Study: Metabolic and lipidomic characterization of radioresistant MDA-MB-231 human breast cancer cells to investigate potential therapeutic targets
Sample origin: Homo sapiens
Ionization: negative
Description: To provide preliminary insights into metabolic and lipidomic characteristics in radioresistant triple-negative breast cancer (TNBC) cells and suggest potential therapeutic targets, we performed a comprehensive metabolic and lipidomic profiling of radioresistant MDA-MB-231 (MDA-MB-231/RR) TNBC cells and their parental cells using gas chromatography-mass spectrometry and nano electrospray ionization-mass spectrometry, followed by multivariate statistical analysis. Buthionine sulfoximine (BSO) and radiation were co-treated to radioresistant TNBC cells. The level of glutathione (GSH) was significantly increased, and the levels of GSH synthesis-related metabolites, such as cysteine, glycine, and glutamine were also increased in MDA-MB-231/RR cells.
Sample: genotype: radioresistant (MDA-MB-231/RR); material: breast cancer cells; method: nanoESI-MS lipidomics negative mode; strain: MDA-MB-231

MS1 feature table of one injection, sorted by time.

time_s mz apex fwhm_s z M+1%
19 538.1 6.7e3 6 - -
19 887.5 6.4e3 2 - -
19 761.1 5.9e3 11 - -
19 560.1 5.1e3 10 - -
19 805.5 4.2e3 8 - -
19 766.5 3.8e3 10 - -
19 1063.7 3.7e3 10 - -
19 605.8 3.5e3 8 - -
19 846.5 2.7e3 3 - -
19 716.7 2.9e3 3 - -
19 718.7 6.8e3 2 - -
19 863.6 4.6e3 8 - -
19 590.6 4.1e3 2 - -
19 1040.5 3.6e3 11 1 91
19 634.4 3.0e3 5 - -
19 716.6 2.9e3 6 1 55
19 1066.4 2.7e3 1 - -
19 886.6 5.8e3 3 - -
19 790.0 4.1e3 3 1 44
19 618.4 3.1e3 1 - -
19 598.7 3.0e3 9 - -
19 766.6 3.0e3 1 - -
19 1062.2 2.9e3 12 - -
19 631.8 2.7e3 2 - -
19 568.2 5.2e3 7 1 50
19 582.1 4.6e3 6 - -
19 758.8 3.8e3 4 - -
19 634.6 2.7e3 2 - -
19 550.2 5.1e3 8 - -
19 614.0 5.1e3 15 - -
19 533.8 2.9e3 4 - -
19 553.1 2.7e3 4 - -
19 587.3 6.3e3 2 - -
19 590.2 5.5e3 4 - -
19 762.3 4.1e3 8 1 48
19 775.5 4.1e3 12 - -
19 591.2 3.9e3 9 - -
19 718.3 3.3e3 3 - -
20 609.7 5.9e3 8 - -
20 509.1 5.4e3 2 - -
20 722.6 3.7e3 6 - -
20 749.6 3.5e3 2 - -
20 619.2 3.1e3 3 - -
20 746.6 2.7e3 8 - -
20 616.1 6.4e3 5 - -
20 718.6 6.1e3 4 - -
20 539.3 5.9e3 3 - -
20 534.5 4.6e3 1 - -
20 575.8 3.9e3 2 - -
20 630.0 3.4e3 5 - -
20 551.9 2.9e3 3 - -
20 511.1 5.2e3 5 - -
20 834.5 4.8e3 6 - -
20 552.2 3.6e3 14 - -
20 693.5 3.3e3 11 - -
20 1060.8 3.1e3 4 - -
20 592.5 4.7e3 2 - -
20 1043.1 2.8e3 4 - -
20 567.1 5.5e3 18 - -
20 632.4 4.3e3 13 - -
20 510.2 3.5e3 8 - -
20 596.2 5.7e3 9 - -
20 592.9 4.3e3 1 - -
20 637.1 3.1e3 4 - -
21 718.6 6.9e3 6 - -
21 746.5 3.5e3 1 - -
21 778.4 3.0e3 4 - -
21 814.5 2.9e3 2 1 51
21 817.5 2.7e3 4 - -
21 560.6 6.7e3 3 - -
21 887.7 6.4e3 5 1 51
21 551.1 5.0e3 6 - -
21 589.7 5.0e3 3 - -
21 864.5 4.4e3 2 - -
21 539.4 4.1e3 1 - -
21 549.1 3.9e3 3 - -
21 776.5 4.2e3 7 - -
21 721.5 3.4e3 7 - -
21 838.5 3.0e3 13 - -
21 612.8 5.1e3 9 - -
21 750.6 4.6e3 6 - -
21 883.7 3.9e3 4 - -
21 719.6 3.7e3 4 - -
21 792.4 3.6e3 7 - -
21 533.1 3.3e3 8 - -
21 745.6 3.3e3 8 - -
21 1069.0 2.8e3 3 1 82
21 605.2 2.7e3 3 - -
21 886.6 5.8e3 3 - -
21 598.0 4.3e3 16 - -
21 1062.4 3.4e3 5 - -
21 762.7 3.3e3 6 - -
21 666.2 3.0e3 5 - -
21 1058.7 2.7e3 1 - -
21 790.7 5.2e3 1 - -
21 511.2 5.2e3 4 - -
21 509.4 4.4e3 1 - -
21 556.4 4.1e3 4 - -
21 844.4 2.8e3 6 1 66
21 578.4 4.8e3 1 1 56
